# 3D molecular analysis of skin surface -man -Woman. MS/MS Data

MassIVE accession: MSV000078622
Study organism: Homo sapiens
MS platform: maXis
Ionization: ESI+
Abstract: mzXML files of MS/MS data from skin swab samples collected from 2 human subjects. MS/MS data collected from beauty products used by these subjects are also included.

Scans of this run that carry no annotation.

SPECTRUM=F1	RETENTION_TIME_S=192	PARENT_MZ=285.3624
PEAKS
- 107.970	7797
- 108.092	5718
- 128.988	5588
- 153.007	7276
- 167.148	5718
- 185.127	5068
- 202.039	7406
- 203.053	5198
- 208.139	5458
- 244.989	7015
- 245.080	6625
- 266.070	5198
- 268.152	5198
- 269.010	4807
- 283.101	4937
- 283.146	10000
- 283.181	5979
- 283.298	5198
$$$$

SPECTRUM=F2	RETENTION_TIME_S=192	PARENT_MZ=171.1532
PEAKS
- 125.057	8438
- 128.950	7031
- 130.011	10000
- 132.007	9062
- 149.017	7656
- 159.066	6875
- 169.008	5625
$$$$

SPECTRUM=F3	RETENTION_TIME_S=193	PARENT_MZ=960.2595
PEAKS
- 135.004	9605
- 384.203	6863
- 417.062	7842
- 430.500	8231
- 573.187	7253
- 646.075	6468
- 705.209	7058
- 730.007	10000
- 802.995	7058
- 829.316	7842
- 835.625	7058
- 858.527	6663
- 869.486	7447
- 882.441	6863
- 889.115	7058
- 912.138	5879
- 928.246	7058
- 957.984	7447
$$$$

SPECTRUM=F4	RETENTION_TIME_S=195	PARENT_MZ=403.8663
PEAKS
- 136.051	4629
- 139.002	3704
- 163.004	5093
- 166.095	4353
- 179.057	2778
- 238.232	3425
- 240.189	3889
- 255.883	3425
- 271.735	3333
- 293.086	3796
- 319.225	3796
- 329.209	3147
- 344.940	5742
- 351.042	3147
- 384.726	4167
- 395.224	10000
- 396.232	4536
- 401.104	3333
$$$$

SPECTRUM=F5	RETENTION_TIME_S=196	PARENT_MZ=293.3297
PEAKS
- 98.064	4487
- 101.087	3739
- 124.114	3458
- 142.121	5328
- 145.999	3928
- 150.026	5142
- 160.134	10000
- 174.980	3554
- 207.096	3646
- 250.977	5235
- 271.102	3739
- 273.211	3458
- 273.933	3554
- 277.160	3928
- 278.902	5235
- 291.121	5423
- 291.158	4020
- 291.226	4675
$$$$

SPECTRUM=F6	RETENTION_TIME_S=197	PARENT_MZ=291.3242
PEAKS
- 112.119	3210
- 115.036	3303
- 117.105	3486
- 140.105	3669
- 154.173	3027
- 160.130	10000
- 177.938	5137
- 204.769	4587
- 211.977	4587
- 233.162	3669
- 249.014	4128
- 251.964	2935
- 252.979	4587
- 273.209	4221
- 274.223	4587
- 289.121	2568
- 289.218	5503
$$$$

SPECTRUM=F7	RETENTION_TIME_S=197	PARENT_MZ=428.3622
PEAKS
- 178.939	4039
- 188.106	3836
- 191.818	5253
- 214.112	4342
- 227.890	3130
- 251.087	4747
- 256.918	5253
- 266.945	4545
- 310.950	3333
- 331.204	3636
- 356.220	4747
- 363.220	3130
- 395.477	5253
- 403.234	3737
- 417.240	10000
- 426.242	4039
- 426.285	4444
- 426.739	3737
$$$$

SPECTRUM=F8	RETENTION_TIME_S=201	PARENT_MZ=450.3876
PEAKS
- 135.004	3935
- 181.046	4254
- 198.102	4362
- 211.034	4785
- 254.081	4466
- 266.136	4362
- 269.134	4043
- 275.094	4785
- 296.989	3403
- 325.968	4147
- 366.862	3616
- 417.749	3935
- 439.245	10000
- 439.738	5742
- 439.776	3830
- 443.418	2978
- 444.701	4681
- 447.769	4147
$$$$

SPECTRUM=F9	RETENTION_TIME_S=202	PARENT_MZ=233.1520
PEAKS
- 100.999	5609
- 106.119	4092
- 118.138	2274
- 125.964	6667
- 144.960	4548
- 168.930	5153
- 192.845	10000
- 192.975	5456
- 200.078	6517
- 211.757	1667
- 212.972	4697
- 231.082	6061
$$$$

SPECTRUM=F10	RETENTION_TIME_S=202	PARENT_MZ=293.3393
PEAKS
- 139.059	3281
- 140.107	3047
- 143.061	2891
- 160.135	10000
- 161.135	7500
- 178.126	3750
- 205.039	3984
- 206.132	3125
- 233.149	3438
- 272.979	3672
- 274.952	2188
- 275.166	2656
- 291.151	3047
$$$$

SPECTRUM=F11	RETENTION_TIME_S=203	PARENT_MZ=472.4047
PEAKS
- 148.980	5077
- 221.973	8358
- 233.070	6719
- 331.212	6570
- 354.004	4927
- 413.264	6270
- 448.148	10000
- 451.498	9102
- 461.256	6270
- 461.765	7913
- 467.839	5672
- 469.200	6121
- 469.230	7015
- 469.398	7613
- 469.783	7763
- 470.261	7015
- 470.723	7015
- 470.775	5522
$$$$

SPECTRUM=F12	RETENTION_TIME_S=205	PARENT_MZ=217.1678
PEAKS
- 106.850	7797
- 134.969	5801
- 135.115	9196
- 149.104	10000
- 152.990	6796
- 171.130	6397
- 174.988	6998
- 195.042	9595
- 198.156	6200
- 215.176	7999
$$$$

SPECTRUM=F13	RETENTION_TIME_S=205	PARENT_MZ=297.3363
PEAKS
- 85.061	4397
- 109.099	3018
- 155.069	3447
- 157.097	4138
- 169.114	4224
- 205.131	3794
- 216.925	3188
- 239.239	4053
- 253.026	4312
- 255.950	2759
- 256.064	3706
- 257.001	4138
- 257.242	10000
- 277.111	3362
- 279.161	3879
- 279.231	3188
- 279.886	2500
- 283.047	3535
$$$$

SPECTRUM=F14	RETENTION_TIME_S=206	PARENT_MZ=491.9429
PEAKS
- 113.056	6810
- 125.082	6231
- 133.083	6374
- 166.919	7103
- 221.867	6374
- 240.115	6954
- 254.142	6667
- 276.154	6231
- 305.105	9272
- 352.972	6374
- 353.021	6523
- 480.804	7533
- 483.220	6374
- 483.276	9851
- 484.801	10000
- 485.286	7246
- 489.331	6374
- 489.818	7826
$$$$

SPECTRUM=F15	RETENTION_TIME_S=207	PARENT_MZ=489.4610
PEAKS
- 230.967	3835
- 295.198	6162
- 296.691	5889
- 306.946	4385
- 331.179	4795
- 345.059	4658
- 352.994	4385
- 396.221	5752
- 397.248	4658
- 402.887	5342
- 432.093	5479
- 433.507	4658
- 446.986	4109
- 447.016	5479
- 461.261	4521
- 483.776	10000
- 487.243	5205
- 487.287	4385
$$$$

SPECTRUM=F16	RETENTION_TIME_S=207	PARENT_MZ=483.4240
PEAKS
- 133.083	10000
- 204.007	7225
- 208.073	5000
- 265.082	5743
- 276.144	5555
- 285.896	6665
- 325.059	8518
- 327.093	8890
- 355.923	6298
- 371.825	8147
- 380.946	5000
- 381.190	7963
- 383.189	6853
- 390.036	9073
- 392.984	4816
- 422.893	6482
- 424.937	6110
- 481.301	6110
$$$$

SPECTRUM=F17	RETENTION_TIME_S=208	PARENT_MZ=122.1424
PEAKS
- 91.036	8651
- 102.033	10000
- 106.064	8381
- 120.079	9459
$$$$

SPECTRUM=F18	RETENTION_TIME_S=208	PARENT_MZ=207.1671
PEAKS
- 135.025	2869
- 145.958	4043
- 177.057	3530
- 178.122	3381
- 179.126	2720
- 191.070	3015
- 205.131	10000
$$$$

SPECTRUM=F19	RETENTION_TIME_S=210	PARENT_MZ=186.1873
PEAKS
- 98.962	9151
- 115.960	8939
- 125.017	8514
- 125.983	10000
- 127.099	9363
- 157.087	7873
- 163.113	9363
- 174.975	8085
- 182.126	8302
- 184.054	2341
- 184.148	7236
$$$$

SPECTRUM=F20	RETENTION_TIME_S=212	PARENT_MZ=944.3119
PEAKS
- 259.136	5170
- 413.090	8669
- 542.782	5836
- 565.293	5170
- 576.053	5500
- 583.147	6001
- 663.912	10000
- 678.567	7668
- 764.784	6837
- 790.427	6667
- 814.469	7337
- 820.095	5670
- 825.762	7668
- 868.138	7838
- 879.565	7002
- 895.194	6166
- 941.691	6166
- 942.162	6166
$$$$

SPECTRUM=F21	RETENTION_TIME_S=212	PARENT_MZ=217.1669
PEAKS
- 128.963	10000
- 157.065	8433
- 168.925	7647
- 176.954	5687
- 178.993	8040
- 197.123	5490
- 205.020	1960
- 206.938	6274
- 215.085	8433
$$$$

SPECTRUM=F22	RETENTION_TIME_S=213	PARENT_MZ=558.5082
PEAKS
- 232.991	7680
- 254.141	7320
- 261.824	7855
- 304.886	6070
- 332.970	9285
- 339.083	6785
- 342.189	7680
- 442.881	7680
- 460.479	6250
- 478.655	6965
- 501.941	6965
- 512.944	8570
- 515.855	8750
- 527.008	5890
- 548.345	10000
- 549.333	9105
- 555.346	6250
- 555.867	6605
$$$$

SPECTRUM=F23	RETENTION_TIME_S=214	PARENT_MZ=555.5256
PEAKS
- 133.085	10000
- 167.084	7859
- 217.080	6431
- 295.988	6788
- 333.177	8396
- 361.727	9647
- 439.179	7678
- 442.212	7145
- 451.130	6788
- 461.945	6788
- 474.321	7502
- 498.826	6608
- 516.840	6431
- 527.301	6965
- 543.501	8219
- 546.855	9110
- 547.357	6608
- 547.995	7859
$$$$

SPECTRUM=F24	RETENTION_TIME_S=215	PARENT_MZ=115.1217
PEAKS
- 113.965	4226
- 114.055	3298
- 114.091	10000
- 115.053	6187
$$$$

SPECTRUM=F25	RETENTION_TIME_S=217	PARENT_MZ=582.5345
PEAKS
- 133.084	5263
- 177.112	10000
- 243.146	6634
- 287.173	4422
- 309.188	6739
- 346.920	4527
- 384.905	5053
- 417.197	4842
- 441.786	4737
- 474.941	4947
- 493.915	4422
- 495.508	4632
- 522.947	6424
- 524.281	4527
- 529.313	4947
- 539.330	5686
- 572.825	4842
- 579.844	9055
$$$$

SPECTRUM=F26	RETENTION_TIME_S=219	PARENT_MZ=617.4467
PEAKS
- 177.108	7704
- 210.113	5571
- 222.141	6066
- 254.140	10000
- 367.014	6883
- 397.236	6556
- 414.835	7541
- 442.233	5903
- 474.937	6883
- 497.090	6719
- 500.904	7541
- 521.092	6393
- 535.143	5735
- 558.972	8031
- 573.187	9179
- 601.733	5735
- 601.870	7214
- 614.396	8031
$$$$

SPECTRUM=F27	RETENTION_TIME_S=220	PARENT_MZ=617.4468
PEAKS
- 159.003	8255
- 163.078	7143
- 177.113	6505
- 232.127	7616
- 271.059	7143
- 276.164	7778
- 335.101	9842
- 382.956	7778
- 426.472	8255
- 465.119	6824
- 466.906	6347
- 473.511	7616
- 512.890	7143
- 529.176	6032
- 561.727	8255
- 573.844	8574
- 611.726	10000
- 613.355	7143
$$$$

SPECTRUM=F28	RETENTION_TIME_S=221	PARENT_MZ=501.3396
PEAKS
- 117.950	2235
- 259.098	902
- 287.976	1372
- 344.412	2000
- 412.249	1490
- 413.251	1020
- 414.158	1098
- 427.813	1530
- 440.945	2079
- 441.151	10000
- 441.313	1137
- 442.032	941
- 442.152	1647
- 442.224	1372
- 442.296	1569
- 444.445	823
- 444.927	1530
- 453.907	1372
$$$$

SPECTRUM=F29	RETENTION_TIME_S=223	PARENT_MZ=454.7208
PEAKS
- 107.928	10000
- 133.087	6665
- 181.051	7168
- 202.110	7334
- 234.933	7832
- 276.161	6167
- 287.135	7500
- 330.868	9502
- 358.872	7832
- 369.228	7666
- 388.214	6001
- 401.378	7002
- 413.280	6167
- 414.284	6665
- 416.197	7334
- 432.062	7832
- 446.275	6499
- 452.928	9502
$$$$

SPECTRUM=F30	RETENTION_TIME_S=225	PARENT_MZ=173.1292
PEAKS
- 75.926	9126
- 130.005	10000
- 151.943	8260
- 156.965	7823
- 158.116	7823
$$$$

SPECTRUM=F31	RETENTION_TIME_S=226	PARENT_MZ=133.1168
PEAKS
- 93.037	10000
- 113.964	8369
$$$$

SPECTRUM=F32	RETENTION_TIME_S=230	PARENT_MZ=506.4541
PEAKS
- 133.083	10000
- 177.109	7852
- 197.104	3831
- 199.121	9531
- 210.113	4299
- 221.138	3738
- 243.154	5327
- 254.135	3831
- 317.701	4954
- 321.140	3926
- 324.206	5420
- 333.138	4673
- 335.181	4861
- 339.204	3738
- 419.194	4111
- 433.942	4019
- 504.305	5049
- 504.655	3831
$$$$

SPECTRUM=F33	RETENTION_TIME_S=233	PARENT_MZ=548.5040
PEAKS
- 115.956	4326
- 237.021	5288
- 276.155	5674
- 283.171	4326
- 293.165	5576
- 350.912	4326
- 352.288	5190
- 353.024	4326
- 394.157	5098
- 410.752	4326
- 431.190	4614
- 433.892	3943
- 461.971	5190
- 465.304	4614
- 512.908	3943
- 540.962	5098
- 546.683	10000
- 548.503	4712
$$$$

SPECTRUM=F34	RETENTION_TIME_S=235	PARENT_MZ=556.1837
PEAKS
- 144.077	7378
- 276.151	8525
- 301.840	10000
- 314.014	8359
- 331.186	7871
- 355.117	8359
- 368.098	8853
- 397.208	8359
- 397.252	7378
- 408.019	7705
- 464.884	8525
- 489.574	7539
- 517.972	9180
- 540.143	8198
- 548.326	7705
- 550.327	9180
- 553.627	8198
- 554.344	8525
$$$$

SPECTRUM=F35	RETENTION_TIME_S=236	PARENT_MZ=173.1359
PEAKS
- 102.012	10000
- 132.000	7222
- 142.021	9078
- 143.996	5925
- 149.015	8334
- 152.965	9631
- 155.064	7037
- 166.072	8888
$$$$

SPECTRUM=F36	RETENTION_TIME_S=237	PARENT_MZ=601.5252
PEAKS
- 177.113	2428
- 221.147	2428
- 408.123	2544
- 430.265	2139
- 435.232	3584
- 453.771	2891
- 526.498	2428
- 554.503	2773
- 562.156	2255
- 579.315	2544
- 580.345	2544
- 581.285	2600
- 583.296	2196
- 594.352	6357
- 599.348	3643
- 599.681	10000
- 599.737	2369
- 600.009	3584
$$$$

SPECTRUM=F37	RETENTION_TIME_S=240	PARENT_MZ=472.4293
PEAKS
- 113.056	5713
- 133.083	7300
- 134.088	6030
- 155.106	8096
- 215.953	5874
- 243.146	8413
- 253.783	10000
- 294.942	7461
- 341.252	5713
- 383.268	7935
- 396.162	6030
- 399.965	6509
- 416.283	8252
- 416.920	6982
- 421.156	7461
- 459.272	6509
- 469.209	6030
- 470.280	6191
$$$$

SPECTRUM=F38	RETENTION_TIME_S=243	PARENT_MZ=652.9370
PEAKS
- 190.086	8616
- 265.166	8003
- 266.146	8774
- 287.689	10000
- 381.222	7848
- 398.994	7077
- 415.824	7385
- 442.275	7077
- 533.106	7848
- 589.995	8924
- 593.935	7231
- 595.099	7848
- 602.685	7694
- 609.008	7694
- 625.477	7231
- 638.406	8003
- 650.325	9233
- 650.386	7540
$$$$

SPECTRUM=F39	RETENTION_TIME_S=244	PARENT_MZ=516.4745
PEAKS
- 102.066	5200
- 146.090	4900
- 177.112	8901
- 210.113	5498
- 221.145	6499
- 243.153	4900
- 256.163	5801
- 265.160	10000
- 279.843	5498
- 302.179	6001
- 305.950	5000
- 329.870	5601
- 398.061	5698
- 498.600	5200
- 505.013	5098
- 510.806	5698
- 512.300	5698
- 514.681	5000
$$$$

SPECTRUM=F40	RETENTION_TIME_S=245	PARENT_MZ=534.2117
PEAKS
- 131.007	7388
- 133.086	8115
- 161.082	9856
- 168.109	9856
- 188.100	7388
- 210.116	7245
- 219.060	7388
- 221.147	10000
- 235.128	8115
- 243.152	8115
- 291.175	7680
- 319.875	7680
- 361.349	7536
- 490.185	7101
- 527.836	9561
- 528.046	8547
- 528.548	7827
- 532.270	6953
$$$$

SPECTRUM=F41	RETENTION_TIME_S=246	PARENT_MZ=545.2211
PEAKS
- 102.070	4343
- 122.063	5244
- 133.087	8442
- 147.032	4180
- 166.087	4099
- 243.151	4836
- 254.138	4426
- 268.791	4343
- 364.203	5493
- 390.228	4426
- 434.929	3936
- 459.264	4836
- 508.498	4016
- 523.056	4753
- 539.307	4836
- 539.561	4263
- 543.306	4673
- 543.556	10000
$$$$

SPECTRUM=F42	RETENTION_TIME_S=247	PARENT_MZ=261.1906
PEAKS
- 97.999	6876
- 114.101	6410
- 123.078	6410
- 132.968	6564
- 161.917	6564
- 164.989	7504
- 166.973	5316
- 171.151	6876
- 174.013	10000
- 174.999	5158
- 182.785	6094
- 195.140	5940
- 202.877	6410
- 203.181	5940
- 225.022	7812
- 234.105	5628
- 259.114	5628
- 261.187	7504
$$$$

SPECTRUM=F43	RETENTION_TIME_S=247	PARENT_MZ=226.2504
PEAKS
- 154.997	9800
- 163.938	6998
- 167.905	1200
- 169.824	8795
- 183.097	7597
- 183.970	10000
- 186.948	1999
- 187.032	9401
- 193.052	9600
- 195.098	7996
- 198.181	2999
- 203.039	3599
- 208.162	5400
- 224.208	6998
$$$$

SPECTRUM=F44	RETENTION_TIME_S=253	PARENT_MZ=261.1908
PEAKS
- 112.984	7593
- 131.003	10000
- 144.993	8704
- 160.996	4630
- 169.083	7222
- 174.996	5926
- 177.023	4630
- 187.027	8889
- 193.127	9074
- 196.931	5000
- 199.997	8889
- 204.991	5000
- 207.933	7778
- 226.212	6296
- 231.282	7037
- 237.941	7407
- 245.145	7407
- 259.086	7778
$$$$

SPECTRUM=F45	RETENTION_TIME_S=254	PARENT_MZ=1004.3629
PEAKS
- 119.997	3433
- 143.128	3550
- 162.058	2426
- 489.899	2603
- 490.366	1953
- 532.789	2307
- 547.213	2900
- 587.875	2603
- 603.228	2664
- 617.912	2307
- 793.137	2426
- 895.213	2603
- 910.553	2544
- 943.988	10000
- 944.995	7812
- 965.932	2012
- 1001.311	2012
- 1002.521	3196
$$$$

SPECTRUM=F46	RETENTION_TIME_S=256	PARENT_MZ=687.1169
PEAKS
- 146.090	5835
- 177.116	6113
- 265.171	7778
- 353.009	7085
- 353.208	6528
- 429.259	7222
- 473.027	6807
- 511.018	6943
- 514.974	6528
- 555.323	6250
- 572.587	7500
- 586.496	6807
- 623.906	7222
- 646.253	7222
- 662.698	5972
- 683.271	5972
- 684.056	5972
- 684.150	10000
$$$$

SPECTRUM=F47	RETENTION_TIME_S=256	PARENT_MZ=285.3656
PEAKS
- 106.074	8904
- 137.961	8749
- 145.125	6874
- 156.982	6874
- 195.006	7808
- 226.930	7497
- 227.017	10000
- 242.966	7186
- 250.816	5781
- 261.000	8126
- 266.029	5467
- 269.179	7341
- 273.920	4374
$$$$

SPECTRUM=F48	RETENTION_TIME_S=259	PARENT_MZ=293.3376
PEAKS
- 125.958	3630
- 160.132	10000
- 161.137	2102
- 203.064	1975
- 226.927	2866
- 253.027	1975
- 273.216	4395
- 291.189	3057
- 291.304	1274
$$$$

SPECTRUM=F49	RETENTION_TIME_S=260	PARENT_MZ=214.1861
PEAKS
- 125.986	8960
- 154.060	8960
- 154.965	7504
- 172.954	6669
- 193.113	5417
- 194.002	10000
- 195.126	6669
- 212.128	8543
$$$$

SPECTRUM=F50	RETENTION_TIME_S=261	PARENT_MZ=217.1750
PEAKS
- 89.000	8180
- 104.015	8725
- 109.099	5998
- 115.021	9455
- 165.004	5818
- 176.957	9270
- 178.100	10000
- 178.145	2000
- 191.026	7999
- 215.097	8364
$$$$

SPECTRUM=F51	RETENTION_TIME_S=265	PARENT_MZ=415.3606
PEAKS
- 178.926	3982
- 191.064	3540
- 228.020	1681
- 233.071	3098
- 245.064	2656
- 267.977	4424
- 288.912	4159
- 290.117	3450
- 319.783	1681
- 321.972	2656
- 330.185	3275
- 351.046	3362
- 355.943	2743
- 357.100	4512
- 367.110	4689
- 395.272	3362
- 413.184	1593
- 413.267	10000
$$$$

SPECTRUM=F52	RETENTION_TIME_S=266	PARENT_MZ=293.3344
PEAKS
- 124.047	3551
- 160.139	10000
- 185.918	3333
- 194.113	2535
- 201.068	1377
- 211.981	2681
- 229.995	3260
- 231.074	1522
- 237.003	3623
- 241.811	2753
- 244.899	3117
- 247.960	1087
- 252.066	2899
- 252.897	1232
- 254.980	1884
- 267.986	4275
- 269.961	2971
- 273.213	3333
$$$$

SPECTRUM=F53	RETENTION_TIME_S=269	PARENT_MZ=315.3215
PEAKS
- 135.009	5902
- 149.061	5244
- 175.025	7866
- 195.142	3606
- 214.934	5079
- 226.823	5736
- 272.099	5902
- 272.971	2459
- 274.995	8032
- 285.066	7047
- 285.970	7536
- 296.133	2459
- 297.137	10000
- 298.146	6228
- 300.228	7866
- 312.893	6063
$$$$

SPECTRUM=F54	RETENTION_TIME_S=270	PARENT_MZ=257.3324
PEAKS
- 119.003	6224
- 146.957	9052
- 167.066	7545
- 175.033	10000
- 198.994	6601
- 199.022	6981
- 223.057	6224
- 239.145	8299
- 239.197	7357
- 255.231	8487
- 255.269	8675
$$$$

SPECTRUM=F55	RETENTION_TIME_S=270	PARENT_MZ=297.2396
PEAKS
- 107.050	3813
- 209.053	4321
- 235.046	4575
- 235.162	2966
- 236.014	3306
- 236.904	2712
- 239.234	3389
- 240.242	3135
- 243.056	3052
- 254.967	2712
- 255.269	3645
- 257.249	10000
- 258.256	3474
- 267.973	3813
- 295.086	2795
- 295.192	2034
- 297.241	3474
$$$$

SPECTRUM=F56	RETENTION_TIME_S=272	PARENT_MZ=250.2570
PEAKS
- 86.081	8966
- 126.967	7244
- 128.984	10000
- 154.972	7073
- 185.023	9137
- 187.939	8278
- 188.024	7761
- 189.021	7244
- 193.996	6380
- 203.967	8278
- 205.005	7761
- 206.927	9487
- 208.134	7932
- 221.106	7590
- 227.975	7590
- 231.122	6551
- 231.188	7932
- 248.088	8624
$$$$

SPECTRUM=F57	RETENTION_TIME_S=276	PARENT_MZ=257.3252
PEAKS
- 205.179	5417
- 211.842	7503
- 214.981	7707
- 219.016	9166
- 235.263	10000
- 236.253	1041
- 255.256	5417
$$$$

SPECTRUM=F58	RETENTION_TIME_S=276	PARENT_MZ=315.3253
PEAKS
- 135.002	5171
- 156.042	5171
- 182.946	6727
- 220.997	10000
- 239.235	6037
- 255.139	5347
- 269.049	8107
- 278.255	5000
- 279.238	4484
- 287.898	7417
- 290.022	5519
- 297.253	6208
- 299.253	5861
- 313.316	4310
$$$$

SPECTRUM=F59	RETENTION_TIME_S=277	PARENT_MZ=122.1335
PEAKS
- 78.087	9815
- 92.019	8910
- 92.049	8181
- 94.072	8366
- 101.879	5817
- 102.036	9090
- 106.996	6547
- 107.073	10000
- 113.965	1454
- 119.901	6547
$$$$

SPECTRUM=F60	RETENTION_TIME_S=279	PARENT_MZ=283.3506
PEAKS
- 103.087	7534
- 124.054	5195
- 131.082	1948
- 135.117	6362
- 149.012	6885
- 153.128	4934
- 185.132	6494
- 203.862	3767
- 222.000	3896
- 242.985	5063
- 247.243	1948
- 248.048	5845
- 257.023	5586
- 263.010	4934
- 263.229	4026
- 281.156	10000
$$$$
